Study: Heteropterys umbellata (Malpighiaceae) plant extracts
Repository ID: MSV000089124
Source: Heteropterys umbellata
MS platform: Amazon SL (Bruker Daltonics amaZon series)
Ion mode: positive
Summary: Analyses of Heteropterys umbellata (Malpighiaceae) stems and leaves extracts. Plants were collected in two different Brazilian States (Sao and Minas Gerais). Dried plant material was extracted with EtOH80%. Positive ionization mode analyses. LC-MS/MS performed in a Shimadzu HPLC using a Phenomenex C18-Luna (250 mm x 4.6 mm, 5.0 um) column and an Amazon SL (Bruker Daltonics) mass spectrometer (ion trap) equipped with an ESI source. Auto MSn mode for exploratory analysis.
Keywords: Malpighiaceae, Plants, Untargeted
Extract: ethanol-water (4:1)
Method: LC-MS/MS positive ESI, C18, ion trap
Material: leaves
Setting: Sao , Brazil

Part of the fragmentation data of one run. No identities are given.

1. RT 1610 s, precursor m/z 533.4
• m_z:195.1 | rel:48
• m_z:197.0 | rel:70
• m_z:251.2 | rel:46
• m_z:253.1 | rel:63
• m_z:255.1 | rel:98
• m_z:269.1 | rel:69
• m_z:285.0 | rel:78
• m_z:311.1 | rel:90
• m_z:312.1 | rel:85
• m_z:327.1 | rel:95
• m_z:341.2 | rel:51
• m_z:371.6 | rel:49
• m_z:385.2 | rel:44
• m_z:403.2 | rel:72
• m_z:445.3 | rel:100
• m_z:459.2 | rel:82
• m_z:497.3 | rel:48
• m_z:515.1 | rel:82

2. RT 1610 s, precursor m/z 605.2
• m_z:207.1 | rel:55
• m_z:251.1 | rel:57
• m_z:271.0 | rel:66
• m_z:276.9 | rel:51
• m_z:325.2 | rel:53
• m_z:327.2 | rel:79
• m_z:339.3 | rel:62
• m_z:341.1 | rel:68
• m_z:345.2 | rel:80
• m_z:357.0 | rel:55
• m_z:383.2 | rel:62
• m_z:417.2 | rel:83
• m_z:434.6 | rel:62
• m_z:457.2 | rel:53
• m_z:531.2 | rel:61
• m_z:559.3 | rel:56
• m_z:569.3 | rel:100
• m_z:586.4 | rel:62

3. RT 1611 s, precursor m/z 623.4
• m_z:211.0 | rel:48
• m_z:212.9 | rel:45
• m_z:227.0 | rel:59
• m_z:248.9 | rel:51
• m_z:254.1 | rel:50
• m_z:262.9 | rel:45
• m_z:268.0 | rel:52
• m_z:269.0 | rel:49
• m_z:283.9 | rel:46
• m_z:358.2 | rel:47
• m_z:359.2 | rel:100
• m_z:381.3 | rel:46
• m_z:533.2 | rel:59
• m_z:547.2 | rel:44
• m_z:549.2 | rel:54
• m_z:551.4 | rel:48
• m_z:587.1 | rel:94
• m_z:605.3 | rel:84

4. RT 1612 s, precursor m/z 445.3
• m_z:181.0 | rel:43
• m_z:181.4 | rel:4
• m_z:182.9 | rel:27
• m_z:222.8 | rel:100
• m_z:223.2 | rel:10
• m_z:238.9 | rel:24
• m_z:255.3 | rel:38
• m_z:255.7 | rel:5
• m_z:295.2 | rel:48
• m_z:295.6 | rel:6
• m_z:297.9 | rel:50
• m_z:298.3 | rel:6
• m_z:311.0 | rel:4
• m_z:314.2 | rel:7
• m_z:353.1 | rel:68
• m_z:353.5 | rel:7

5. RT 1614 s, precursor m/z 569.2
• m_z:345.2 | rel:28
• m_z:409.2 | rel:4
• m_z:489.3 | rel:39
• m_z:539.1 | rel:43
• m_z:539.4 | rel:4
• m_z:550.1 | rel:100
• m_z:550.5 | rel:11

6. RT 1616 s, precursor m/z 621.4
• m_z:197.0 | rel:27
• m_z:209.0 | rel:42
• m_z:237.0 | rel:30
• m_z:255.1 | rel:21
• m_z:267.0 | rel:29
• m_z:283.2 | rel:21
• m_z:297.1 | rel:25
• m_z:325.2 | rel:24
• m_z:329.3 | rel:25
• m_z:345.2 | rel:22
• m_z:355.1 | rel:22
• m_z:415.2 | rel:26
• m_z:429.2 | rel:24
• m_z:533.3 | rel:33
• m_z:547.3 | rel:23
• m_z:573.2 | rel:24
• m_z:586.4 | rel:21
• m_z:603.3 | rel:100

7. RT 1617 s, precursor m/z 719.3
• m_z:251.1 | rel:39
• m_z:255.0 | rel:36
• m_z:267.1 | rel:69
• m_z:288.2 | rel:44
• m_z:293.1 | rel:40
• m_z:295.1 | rel:51
• m_z:309.2 | rel:100
• m_z:323.1 | rel:77
• m_z:325.1 | rel:65
• m_z:357.1 | rel:48
• m_z:369.1 | rel:39
• m_z:443.2 | rel:56
• m_z:447.4 | rel:39
• m_z:457.1 | rel:47
• m_z:589.1 | rel:37
• m_z:591.3 | rel:44
• m_z:659.2 | rel:44
• m_z:700.3 | rel:42

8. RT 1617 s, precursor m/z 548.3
• m_z:181.0 | rel:27
• m_z:209.1 | rel:18
• m_z:237.1 | rel:19
• m_z:255.1 | rel:34
• m_z:265.1 | rel:21
• m_z:267.1 | rel:27
• m_z:269.1 | rel:23
• m_z:307.2 | rel:18
• m_z:313.2 | rel:32
• m_z:325.2 | rel:19
• m_z:329.1 | rel:18
• m_z:341.1 | rel:38
• m_z:399.2 | rel:18
• m_z:415.1 | rel:26
• m_z:475.2 | rel:18
• m_z:513.2 | rel:30
• m_z:531.3 | rel:100
• m_z:531.7 | rel:28

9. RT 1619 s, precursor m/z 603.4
• m_z:249.1 | rel:4
• m_z:279.1 | rel:12
• m_z:407.9 | rel:3
• m_z:415.1 | rel:21
• m_z:415.5 | rel:2
• m_z:497.1 | rel:6
• m_z:515.4 | rel:2
• m_z:527.3 | rel:30
• m_z:527.7 | rel:4
• m_z:541.4 | rel:8
• m_z:567.4 | rel:4
• m_z:585.3 | rel:100
• m_z:585.6 | rel:19
• m_z:586.1 | rel:3

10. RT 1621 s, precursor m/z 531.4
• m_z:170.1 | rel:27
• m_z:170.4 | rel:3
• m_z:283.0 | rel:100
• m_z:283.3 | rel:17
• m_z:293.2 | rel:24
• m_z:337.1 | rel:68
• m_z:337.5 | rel:8
• m_z:424.3 | rel:57
• m_z:424.7 | rel:6
• m_z:443.2 | rel:64
• m_z:443.6 | rel:8
• m_z:485.1 | rel:34
• m_z:485.4 | rel:3
• m_z:487.3 | rel:51
• m_z:487.7 | rel:6
• m_z:513.2 | rel:39
• m_z:513.6 | rel:3

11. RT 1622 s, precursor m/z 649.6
• m_z:254.9 | rel:63
• m_z:267.1 | rel:52
• m_z:297.1 | rel:67
• m_z:311.1 | rel:48
• m_z:345.0 | rel:100
• m_z:355.1 | rel:61
• m_z:370.2 | rel:62
• m_z:403.2 | rel:50
• m_z:415.1 | rel:55
• m_z:419.2 | rel:45
• m_z:458.4 | rel:56
• m_z:483.3 | rel:58
• m_z:517.2 | rel:40
• m_z:545.4 | rel:65
• m_z:552.3 | rel:50
• m_z:560.1 | rel:52
• m_z:561.2 | rel:44
• m_z:614.2 | rel:47

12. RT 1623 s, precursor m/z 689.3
• m_z:235.1 | rel:59
• m_z:243.1 | rel:81
• m_z:267.1 | rel:63
• m_z:268.9 | rel:57
• m_z:271.0 | rel:68
• m_z:309.1 | rel:100
• m_z:325.1 | rel:77
• m_z:329.2 | rel:77
• m_z:341.1 | rel:66
• m_z:351.2 | rel:76
• m_z:353.2 | rel:97
• m_z:381.2 | rel:82
• m_z:395.0 | rel:63
• m_z:401.3 | rel:63
• m_z:427.0 | rel:55
• m_z:441.3 | rel:66
• m_z:475.2 | rel:60
• m_z:644.2 | rel:59

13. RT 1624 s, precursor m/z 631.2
• m_z:182.9 | rel:36
• m_z:237.0 | rel:58
• m_z:244.4 | rel:42
• m_z:286.1 | rel:52
• m_z:313.2 | rel:63
• m_z:341.1 | rel:55
• m_z:351.2 | rel:43
• m_z:359.1 | rel:35
• m_z:369.4 | rel:71
• m_z:372.9 | rel:35
• m_z:381.2 | rel:43
• m_z:383.2 | rel:100
• m_z:462.1 | rel:34
• m_z:483.6 | rel:44
• m_z:493.2 | rel:35
• m_z:499.4 | rel:36
• m_z:550.9 | rel:54
• m_z:564.3 | rel:43

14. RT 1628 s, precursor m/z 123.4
• m_z:95.5 | rel:1
• m_z:123.3 | rel:100
• m_z:123.6 | rel:25

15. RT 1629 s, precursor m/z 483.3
• m_z:169.1 | rel:46
• m_z:179.0 | rel:66
• m_z:181.0 | rel:71
• m_z:209.0 | rel:50
• m_z:237.0 | rel:48
• m_z:255.0 | rel:100
• m_z:263.0 | rel:48
• m_z:267.1 | rel:71
• m_z:278.9 | rel:55
• m_z:295.1 | rel:56
• m_z:297.1 | rel:42
• m_z:351.2 | rel:63
• m_z:375.1 | rel:46
• m_z:408.1 | rel:61
• m_z:409.2 | rel:66
• m_z:423.3 | rel:73
• m_z:425.2 | rel:63
• m_z:465.3 | rel:66

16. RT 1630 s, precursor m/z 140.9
• m_z:95.4 | rel:2
• m_z:97.3 | rel:3
• m_z:98.4 | rel:18
• m_z:98.9 | rel:3
• m_z:99.4 | rel:6
• m_z:113.2 | rel:3
• m_z:115.2 | rel:7
• m_z:121.4 | rel:3
• m_z:122.1 | rel:5
• m_z:123.2 | rel:45
• m_z:123.5 | rel:12
• m_z:124.2 | rel:6
• m_z:125.3 | rel:6
• m_z:139.2 | rel:100
• m_z:141.2 | rel:84

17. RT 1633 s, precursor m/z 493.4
• m_z:197.1 | rel:29
• m_z:211.1 | rel:71
• m_z:211.9 | rel:61
• m_z:212.9 | rel:34
• m_z:214.9 | rel:28
• m_z:235.1 | rel:28
• m_z:251.1 | rel:28
• m_z:255.2 | rel:33
• m_z:271.0 | rel:88
• m_z:285.2 | rel:38
• m_z:302.1 | rel:26
• m_z:345.1 | rel:74
• m_z:387.3 | rel:49
• m_z:405.2 | rel:53
• m_z:419.2 | rel:100
• m_z:456.1 | rel:28
• m_z:474.3 | rel:60
• m_z:475.3 | rel:89

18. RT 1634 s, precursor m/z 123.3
• m_z:95.5 | rel:1
• m_z:95.9 | rel:1
• m_z:123.2 | rel:100
• m_z:123.6 | rel:18

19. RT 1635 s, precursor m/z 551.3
• m_z:163.0 | rel:33
• m_z:169.1 | rel:27
• m_z:181.1 | rel:35
• m_z:192.9 | rel:42
• m_z:197.0 | rel:70
• m_z:211.0 | rel:34
• m_z:255.1 | rel:100
• m_z:267.1 | rel:30
• m_z:269.1 | rel:95
• m_z:271.0 | rel:100
• m_z:329.1 | rel:30
• m_z:345.1 | rel:32
• m_z:395.2 | rel:34
• m_z:403.1 | rel:37
• m_z:419.1 | rel:43
• m_z:459.3 | rel:30
• m_z:477.2 | rel:64
• m_z:478.3 | rel:32

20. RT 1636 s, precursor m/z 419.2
• m_z:150.9 | rel:67
• m_z:151.4 | rel:7
• m_z:179.1 | rel:28
• m_z:194.8 | rel:19
• m_z:210.9 | rel:5
• m_z:215.7 | rel:54
• m_z:249.1 | rel:67
• m_z:249.4 | rel:6
• m_z:313.1 | rel:64
• m_z:313.4 | rel:9
• m_z:327.1 | rel:100
• m_z:327.5 | rel:11
• m_z:345.2 | rel:64
• m_z:345.8 | rel:78
• m_z:346.2 | rel:9
• m_z:346.7 | rel:6
• m_z:387.1 | rel:32

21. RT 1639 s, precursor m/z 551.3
• m_z:179.0 | rel:28
• m_z:197.0 | rel:72
• m_z:211.1 | rel:70
• m_z:223.1 | rel:28
• m_z:255.1 | rel:100
• m_z:269.0 | rel:45
• m_z:271.1 | rel:70
• m_z:285.2 | rel:28
• m_z:329.1 | rel:48
• m_z:343.1 | rel:59
• m_z:345.1 | rel:35
• m_z:359.1 | rel:32
• m_z:364.1 | rel:27
• m_z:403.2 | rel:35
• m_z:463.3 | rel:26
• m_z:477.2 | rel:59
• m_z:532.1 | rel:38
• m_z:533.2 | rel:44

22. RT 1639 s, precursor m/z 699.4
• m_z:197.0 | rel:5
• m_z:225.1 | rel:6
• m_z:271.0 | rel:8
• m_z:283.0 | rel:4
• m_z:285.1 | rel:4
• m_z:325.1 | rel:5
• m_z:343.2 | rel:4
• m_z:345.1 | rel:4
• m_z:369.2 | rel:5
• m_z:403.2 | rel:5
• m_z:409.2 | rel:6
• m_z:518.2 | rel:4
• m_z:537.3 | rel:100
• m_z:537.7 | rel:21
• m_z:538.3 | rel:25
• m_z:538.6 | rel:6
• m_z:699.3 | rel:13
• m_z:699.7 | rel:5

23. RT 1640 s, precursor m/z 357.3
• m_z:121.2 | rel:29
• m_z:137.2 | rel:40
• m_z:170.9 | rel:28
• m_z:197.0 | rel:32
• m_z:199.1 | rel:32
• m_z:209.0 | rel:100
• m_z:223.0 | rel:29
• m_z:225.0 | rel:24
• m_z:251.1 | rel:25
• m_z:265.1 | rel:43
• m_z:283.1 | rel:97
• m_z:310.9 | rel:34
• m_z:321.1 | rel:23
• m_z:323.2 | rel:26
• m_z:325.2 | rel:24
• m_z:333.3 | rel:47
• m_z:357.2 | rel:100
• m_z:357.6 | rel:26

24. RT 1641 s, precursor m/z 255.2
• m_z:137.9 | rel:6
• m_z:182.9 | rel:79
• m_z:183.4 | rel:7
• m_z:196.9 | rel:100
• m_z:197.4 | rel:10
• m_z:224.9 | rel:66
• m_z:225.3 | rel:5

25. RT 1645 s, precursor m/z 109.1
• m_z:107.7 | rel:2
• m_z:108.4 | rel:10
• m_z:109.4 | rel:100

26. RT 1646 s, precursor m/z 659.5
• m_z:209.0 | rel:97
• m_z:236.0 | rel:100
• m_z:237.1 | rel:67
• m_z:239.1 | rel:84
• m_z:251.1 | rel:69
• m_z:267.0 | rel:56
• m_z:279.1 | rel:66
• m_z:296.3 | rel:83
• m_z:297.1 | rel:67
• m_z:309.2 | rel:75
• m_z:325.2 | rel:64
• m_z:341.1 | rel:72
• m_z:399.2 | rel:86
• m_z:411.0 | rel:52
• m_z:441.3 | rel:52
• m_z:453.2 | rel:86
• m_z:640.2 | rel:56
• m_z:650.3 | rel:73

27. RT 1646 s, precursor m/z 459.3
• m_z:165.2 | rel:25
• m_z:179.0 | rel:28
• m_z:181.1 | rel:26
• m_z:195.1 | rel:39
• m_z:197.1 | rel:55
• m_z:211.1 | rel:27
• m_z:213.0 | rel:32
• m_z:251.1 | rel:50
• m_z:253.1 | rel:40
• m_z:255.0 | rel:56
• m_z:269.1 | rel:54
• m_z:271.1 | rel:47
• m_z:283.1 | rel:35
• m_z:285.0 | rel:26
• m_z:327.2 | rel:36
• m_z:329.2 | rel:59
• m_z:385.1 | rel:100
• m_z:441.2 | rel:42

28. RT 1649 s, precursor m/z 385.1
• m_z:164.1 | rel:23
• m_z:177.1 | rel:84
• m_z:177.5 | rel:8
• m_z:179.3 | rel:61
• m_z:195.0 | rel:43
• m_z:213.3 | rel:66
• m_z:219.2 | rel:18
• m_z:237.1 | rel:60
• m_z:238.9 | rel:33
• m_z:251.1 | rel:26
• m_z:252.1 | rel:26
• m_z:255.2 | rel:28
• m_z:283.1 | rel:20
• m_z:350.9 | rel:100
• m_z:351.4 | rel:12
• m_z:353.2 | rel:56
• m_z:354.1 | rel:64
• m_z:354.5 | rel:7

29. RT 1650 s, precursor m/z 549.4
• m_z:197.0 | rel:47
• m_z:212.9 | rel:24
• m_z:224.9 | rel:20
• m_z:267.1 | rel:20
• m_z:285.2 | rel:23
• m_z:309.1 | rel:20
• m_z:327.2 | rel:38
• m_z:343.2 | rel:17
• m_z:359.0 | rel:21
• m_z:388.3 | rel:19
• m_z:400.1 | rel:16
• m_z:419.2 | rel:22
• m_z:461.2 | rel:33
• m_z:474.3 | rel:18
• m_z:475.3 | rel:30
• m_z:489.2 | rel:21
• m_z:531.3 | rel:100
• m_z:532.3 | rel:28

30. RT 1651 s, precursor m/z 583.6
• m_z:227.1 | rel:60
• m_z:235.0 | rel:52
• m_z:251.0 | rel:59
• m_z:252.9 | rel:97
• m_z:309.2 | rel:62
• m_z:322.1 | rel:46
• m_z:325.2 | rel:48
• m_z:337.2 | rel:58
• m_z:361.2 | rel:53
• m_z:369.1 | rel:59
• m_z:425.1 | rel:58
• m_z:435.2 | rel:61
• m_z:453.2 | rel:48
• m_z:473.9 | rel:47
• m_z:496.2 | rel:50
• m_z:523.3 | rel:72
• m_z:537.2 | rel:55
• m_z:564.2 | rel:100
